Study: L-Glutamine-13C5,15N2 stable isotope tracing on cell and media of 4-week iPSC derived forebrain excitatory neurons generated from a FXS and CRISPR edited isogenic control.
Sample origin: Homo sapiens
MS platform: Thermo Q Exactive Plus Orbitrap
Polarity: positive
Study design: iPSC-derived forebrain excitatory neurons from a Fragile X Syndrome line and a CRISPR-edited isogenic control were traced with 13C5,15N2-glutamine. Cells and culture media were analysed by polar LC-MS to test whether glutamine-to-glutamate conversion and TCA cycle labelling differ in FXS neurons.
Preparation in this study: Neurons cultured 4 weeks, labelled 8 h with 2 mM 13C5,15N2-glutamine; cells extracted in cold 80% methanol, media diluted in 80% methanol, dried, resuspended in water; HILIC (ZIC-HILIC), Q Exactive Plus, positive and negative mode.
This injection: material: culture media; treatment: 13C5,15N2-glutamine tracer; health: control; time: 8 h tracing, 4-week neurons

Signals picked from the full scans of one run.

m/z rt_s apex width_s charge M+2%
130.159 488 2.4e6 10 - -
154.081 488 2.1e6 19 - -
138.068 488 1.3e6 10 - -
332.562 488 1.0e6 17 2 -
132.102 488 8.8e5 56 - -
156.077 490 8.2e6 13 - -
74.097 490 6.8e6 33 - -
131.047 490 3.4e6 33 - -
136.059 490 1.4e6 16 - -
171.149 491 3.4e6 157 - -
87.045 491 2.7e6 7 - -
107.066 491 1.1e6 23 - -
104.107 493 3.0e6 9 - -
108.084 493 1.7e6 6 - -
106.078 493 1.2e6 6 - -
136.077 493 8.8e5 11 - -
150.067 493 8.4e5 7 - -
86.061 494 3.6e6 7 - -
548.172 494 7.6e5 13 1 -
113.108 495 3.4e6 41 - -
90.092 495 9.7e5 83 - -
74.097 497 6.3e6 6 - -
84.045 497 2.9e6 10 - -
158.154 497 7.4e5 21 - -
131.118 498 5.0e7 13 1 -
104.071 498 2.5e7 7 - -
178.123 498 1.3e6 11 1 -
115.123 498 1.1e6 133 - -
89.051 498 1.1e6 6 - -
83.061 498 8.6e5 36 - -
105.074 500 4.2e6 9 - -
154.074 500 3.3e6 7 - -
132.121 500 3.2e6 14 1 -
105.068 500 3.0e6 9 - -
91.058 500 1.6e6 9 - -
88.048 500 1.4e6 9 - -
86.097 500 1.3e6 10 - -
74.097 501 6.4e6 10 - -
87.045 503 9.4e6 11 - -
156.077 503 7.0e6 10 - -
130.050 503 6.3e6 7 - -
330.073 503 2.0e6 28 1 7
128.071 503 1.6e6 16 1 11
132.057 503 1.0e6 17 - -
102.128 503 8.8e5 16 - -
144.982 503 8.1e5 112 - -
104.071 504 3.1e7 10 - -
148.060 504 1.7e7 11 - -
86.061 504 8.8e6 14 - -
108.084 504 4.7e6 11 - -
106.078 504 3.8e6 16 1 -
84.045 504 3.8e6 9 - -
116.071 504 2.9e6 28 - -
313.108 504 2.9e6 20 - -
133.060 504 1.9e6 37 - -
91.058 504 1.8e6 13 - -
109.081 504 1.7e6 16 - -
87.064 504 1.6e6 13 - -
90.074 504 1.4e6 16 - -
89.051 504 1.4e6 10 - -
85.048 504 1.3e6 19 - -
106.050 504 1.3e6 7 - -
107.075 504 1.1e6 16 - -
76.040 504 9.7e5 7 - -
308.091 505 1.2e7 21 1 7
87.045 505 9.9e6 9 - -
118.061 505 9.0e6 6 - -
309.088 505 1.8e6 20 1 -
88.048 505 1.8e6 9 - -
314.104 505 1.4e6 20 - -
311.102 505 1.4e6 23 1 -
88.067 505 1.2e6 11 - -
513.139 505 1.2e6 17 1 11
106.071 505 1.2e6 16 - -
405.182 510 7.4e5 17 - -
84.045 511 4.4e6 4 - -
148.061 513 2.2e7 13 - -
118.061 513 1.5e7 9 1 -
262.051 513 9.5e6 30 1 3
149.058 513 7.4e6 23 - -
130.050 513 7.0e6 11 - -
151.071 513 6.5e6 23 1 4
150.067 513 3.7e6 23 - -
135.067 513 3.3e6 11 - -
152.068 513 2.3e6 23 1 -
88.058 513 2.3e6 16 - -
150.061 513 2.3e6 23 - -
131.053 513 2.0e6 46 - -
106.050 513 2.0e6 11 - -
395.161 513 1.8e6 31 1 -
133.060 513 1.7e6 10 - -
102.055 513 1.5e6 21 - -
85.042 513 1.4e6 27 - -
86.052 513 1.4e6 23 - -
222.029 513 1.4e6 34 - -
76.040 513 1.4e6 11 - -
132.057 513 1.2e6 14 - -
184.091 513 1.1e6 26 - -
301.127 513 1.0e6 13 - -
153.077 514 1.0e7 23 - -
206.055 514 6.7e6 36 - -
149.064 514 6.5e6 21 - -
154.074 514 4.5e6 16 - -
151.064 514 1.5e6 18 1 19
85.048 514 1.3e6 13 - -
84.045 515 4.3e6 7 - -
184.080 515 2.6e6 23 - -
106.051 515 1.6e6 14 - -
184.084 515 1.4e6 24 - -
184.060 515 9.9e5 23 - -
216.063 517 3.0e6 18 - -
86.097 517 2.8e6 24 - -
125.000 517 2.5e6 23 - -
166.026 517 8.7e5 18 - -
184.073 518 6.2e8 23 1 1
171.149 518 3.2e6 11 - -
185.071 518 2.2e6 21 - -
550.205 518 1.7e6 13 1 -
98.985 518 1.0e6 16 - -
134.045 518 8.1e5 21 - -
367.139 520 8.4e7 17 1 2
88.076 520 4.5e6 9 - -
162.076 520 3.7e6 14 - -
389.121 520 2.7e6 20 1 -
427.106 521 4.0e6 21 1 -
144.066 521 1.4e6 21 - -
72.081 522 1.8e6 9 - -
111.092 522 1.6e6 46 - -
74.097 524 6.7e6 29 - -
83.061 524 8.3e5 268 - -
399.144 527 2.5e6 26 1 5
116.071 528 2.6e6 13 - -
86.097 528 1.9e6 32 - -
171.149 531 3.3e6 12 - -
72.081 531 2.2e6 13 - -
88.076 533 4.6e6 17 - -
428.037 534 1.1e6 17 - -
212.043 538 8.8e6 16 1 1
132.077 540 1.4e6 12 - -
72.081 541 2.1e6 13 - -
114.067 543 3.4e6 28 1 -
146.165 547 9.2e5 17 - -
156.077 548 5.6e6 23 1 -
88.076 550 4.8e6 16 - -
164.008 553 1.1e6 19 - -
283.045 556 1.2e6 14 1 -
142.027 557 7.0e6 17 1 1
100.113 559 8.7e5 29 - -
171.149 562 3.3e6 30 - -
74.097 564 8.5e6 7 - -
104.107 566 3.7e6 12 - -
74.097 567 8.6e6 38 - -
114.092 569 1.6e6 53 - -
223.075 575 1.3e6 14 1 5
104.107 580 4.5e7 16 1 -
131.118 580 7.9e6 19 1 8
114.092 580 3.8e6 16 1 7
105.111 580 2.5e6 16 1 -
130.159 583 1.4e6 7 - -
123.056 586 2.2e6 49 - -
132.077 589 1.0e7 6 1 -
154.087 589 7.3e6 6 - -
88.076 589 6.2e6 35 - -
136.064 589 3.6e6 6 - -
258.110 589 3.0e6 6 - -
116.071 589 2.8e6 65 - -
111.092 589 2.3e6 123 - -
130.159 589 1.5e6 7 - -
90.092 589 1.3e6 241 1 -
100.113 589 1.1e6 26 - -
104.071 589 1.1e6 141 - -
144.982 589 1.0e6 48 - -
89.055 589 1.0e6 6 - -
118.087 589 8.3e5 7 - -
222.116 590 4.8e6 255 1 5
508.003 590 4.1e6 19 1 3
171.149 590 3.5e6 29 - -
267.174 590 1.0e6 110 1 5
265.112 595 3.8e6 29 - -
122.072 595 1.3e6 33 - -
88.076 598 5.1e6 7 - -
130.159 598 1.4e6 16 - -
123.056 599 2.2e6 12 - -
136.062 599 2.0e6 74 1 -
74.097 601 6.8e6 7 - -
87.092 601 7.5e5 15 - -
171.149 602 3.4e6 17 - -
88.076 605 5.1e6 15 - -
123.056 608 2.1e6 10 - -
427.095 608 1.2e6 15 1 9
305.098 609 9.2e6 17 1 2
350.156 609 6.8e6 20 1 3
148.060 609 3.3e6 17 1 -
327.080 609 2.7e6 13 1 3
116.071 618 2.5e6 12 - -
88.076 619 4.9e6 16 - -
116.071 627 2.6e6 10 - -
171.149 630 3.3e6 10 - -
74.097 634 6.8e6 10 - -
171.149 634 3.3e6 7 - -
